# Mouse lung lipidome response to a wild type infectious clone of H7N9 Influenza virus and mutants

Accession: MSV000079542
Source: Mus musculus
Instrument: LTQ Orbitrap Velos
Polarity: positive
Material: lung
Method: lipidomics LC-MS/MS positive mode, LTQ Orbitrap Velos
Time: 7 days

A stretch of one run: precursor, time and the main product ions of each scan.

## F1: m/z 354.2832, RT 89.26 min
0-10% at m/z 336.3963.
10-40% at m/z 337.2236.
40-100% at m/z 175.0469 103.0925.

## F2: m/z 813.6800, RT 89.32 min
0-10% at m/z 796.5973 756.7039 755.7759 754.6995 753.8922 753.0498 728.6014 726.6538 725.8390 715.6794 707.7146 683.4164 674.5682 673.6090 630.7661 627.5836 606.6937.
10-40% at m/z 628.5583.
40-100% at m/z 795.6335 183.9466.

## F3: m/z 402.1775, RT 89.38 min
0-10% at m/z 386.1716 369.1439 367.2943 356.3520 344.1782 342.2446 339.2610 329.2198 328.1998 325.2295 317.3142 303.2226 301.3437 295.1765 283.3443 271.1454 247.2111 213.0805 175.1773 163.1285 157.0353.
10-40% at m/z 383.3217 366.3265 365.3163 357.2856 100.1304.
40-100% at m/z 385.1903 384.3396.

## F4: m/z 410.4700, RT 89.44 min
0-10% at m/z 375.2690 366.2012 365.3758 353.1959 347.2001 336.0180 332.2278 325.1534 323.1487 311.1347 310.2513 297.1918 280.2448 267.2194 235.2047 223.1030 164.2047.
10-40% at m/z 374.3748 369.2493 352.2652 351.2166 350.2079.
40-100% at m/z 393.2616 392.3015 216.9562.

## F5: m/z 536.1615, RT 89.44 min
0-10% at m/z 476.8657 417.8551 358.8434 341.0162 326.9640 320.9174 302.9069 283.0303 239.0935 225.0416 223.0627 147.0651 100.1114.
10-40% at m/z 415.0342 359.0262 344.9745 221.0829 167.0544.
40-100% at m/z 299.0602 281.0497 149.0441.

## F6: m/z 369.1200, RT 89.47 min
0-10% at m/z 311.0020 295.1490 237.1083 225.0417 209.0772 183.0616 181.0826 147.0649 123.0410 106.0858.
10-40% at m/z 369.1208 327.0765 281.0497 167.0545.
40-100% at m/z 299.0602 149.0441.

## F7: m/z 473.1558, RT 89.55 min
0-10% at m/z 417.2171 404.8583 386.8534 385.2633 341.1573 325.1632 305.0897 281.1354 239.1231 217.0163 207.0962 197.0778 195.0987 193.0821 183.0621 137.0562 109.1012.
10-40% at m/z 361.1557 296.9403 267.1189 255.1187 237.0817 209.0766 181.0821 123.0411 116.9675 103.0749.
40-100% at m/z 195.0349.

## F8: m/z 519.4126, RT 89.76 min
0-10% at m/z 500.5280 483.4378 474.5395 473.4584 462.4865 431.3852 420.3912 419.4596 405.2695 401.2328 371.2245 347.3098 331.2052 327.1432 313.1604 281.1433 255.0897 253.1702 195.1412 122.9782.
10-40% at m/z 503.2415 502.4262 461.4047 459.3244 457.4102 445.2656 387.2280.
40-100% at m/z 501.4763.

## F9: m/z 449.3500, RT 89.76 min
10-40% at m/z 431.2456 387.2631 349.2355 331.1557 304.0126 251.9205 220.0164 211.7879 184.9849 183.0812 155.8248 151.0278 145.8675 102.9297.
40-100% at m/z 431.3162 389.2164 387.3235 361.3013 149.0227 123.1161 109.1006 95.0839.

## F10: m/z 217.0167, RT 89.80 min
0-10% at m/z 198.1669 182.9711 182.0806 175.0622 174.0816 161.2108 159.0164 147.1417 145.1013 140.8205 139.0285 135.0753 129.1090 123.0949 119.0741 115.0561 111.0723 95.1133.
10-40% at m/z 199.9650 189.1603 185.0834 175.9625 158.0413 114.0258.
40-100% at m/z 199.1232 172.9987 157.0919 155.0589.

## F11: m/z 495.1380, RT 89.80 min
0-10% at m/z 383.1384.
10-40% at m/z 439.2008.
40-100% at m/z 259.0635.

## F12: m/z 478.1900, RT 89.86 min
10-40% at m/z 466.9264 434.1315 387.7820 384.3415 374.0235 371.1181 330.1313 304.9017 297.1007 281.1360 211.2320 167.9858 149.0439 91.8962.
40-100% at m/z 419.8493 100.1117.

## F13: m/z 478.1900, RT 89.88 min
0-10% at m/z 461.9757 443.4282 420.3848 419.3906 418.3658 417.6709 404.3715 370.1274 369.1801 297.1700 223.0098 221.0666.
10-40% at m/z 460.3736 459.3884 445.0919 433.3318 371.1131.
40-100% at m/z 461.1788.

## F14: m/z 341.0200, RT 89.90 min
0-10% at m/z 325.9768 283.1703 282.1773 280.1741 279.3124 263.2509 259.1816 252.1737 235.0973 225.0924 197.0165 183.0488 181.0784.
10-40% at m/z 325.0367 324.2604 322.2665 305.1446 299.2846 295.1617 267.1498 253.1161 211.0944 209.0176 193.1076 137.0909 123.0488.
40-100% at m/z 323.2169 281.1267.

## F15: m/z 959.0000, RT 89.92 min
0-10% at m/z 903.9791 897.0291 856.7848 855.0686 842.7690 840.7535 837.8810 780.6055 773.4628 726.8793 713.2119 705.6823 491.4457 462.7521 405.2242.
10-40% at m/z 941.8510 922.8885 900.8113 899.7872 899.0464 874.4156 827.7333 796.5514 765.1396 757.6960 754.5823 740.7501.
40-100% at m/z 940.9435.

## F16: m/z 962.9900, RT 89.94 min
0-10% at m/z 946.9731 886.1077 877.9716 846.7461 832.6355 790.5062 759.9099 700.4656 349.3029 254.2855.
10-40% at m/z 928.4722 927.0476 920.1808 903.5341 902.8062 891.6786 878.6133 804.9198 758.6569 701.4757 657.6479 633.5728 547.3748 513.3618 311.3849.
40-100% at m/z 945.8958 944.7817 905.1377.

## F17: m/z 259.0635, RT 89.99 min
0-10% at m/z 224.2309 223.2397 203.2552 189.0150 181.2311 177.1786 172.9030 159.0790 155.1209 145.9677 143.1505 138.0168 133.1039 130.8753 109.1269 99.1249.
10-40% at m/z 242.1729 231.1512 201.0427 199.1521 187.1699 184.1248.
40-100% at m/z 241.0731 217.0089 156.9083.

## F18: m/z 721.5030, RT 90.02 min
0-10% at m/z 696.6065 492.7010 302.7544 298.2332 255.1198 253.1411 191.0352 181.0824 138.1771.
10-40% at m/z 185.0762.
40-100% at m/z 184.0721.

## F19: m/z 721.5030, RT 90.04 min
10-40% at m/z 704.6838 685.7615 665.5070 664.6882 663.4629 659.6647 647.3964 633.5330 623.5686 621.5487 605.6490 597.5042 591.5255 559.5053 537.5151 533.2959 531.3529 517.4064 475.4595 469.3195 459.4207 449.4799 381.2639 329.1031 259.0392 184.0764.
40-100% at m/z 703.4255 661.5260.

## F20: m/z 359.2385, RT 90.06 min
0-10% at m/z 331.3138 317.9253 311.2474 303.2968 302.2645 277.2426 268.9886 253.2114 229.0583 223.1136 197.1008 187.0542 113.1485.
10-40% at m/z 317.1640 314.2322 313.2314 301.1455 299.1539 295.1741 285.1677 271.0456 255.2404 237.0935 211.1111 169.0297 123.0691.
40-100% at m/z 342.0508 341.2274.
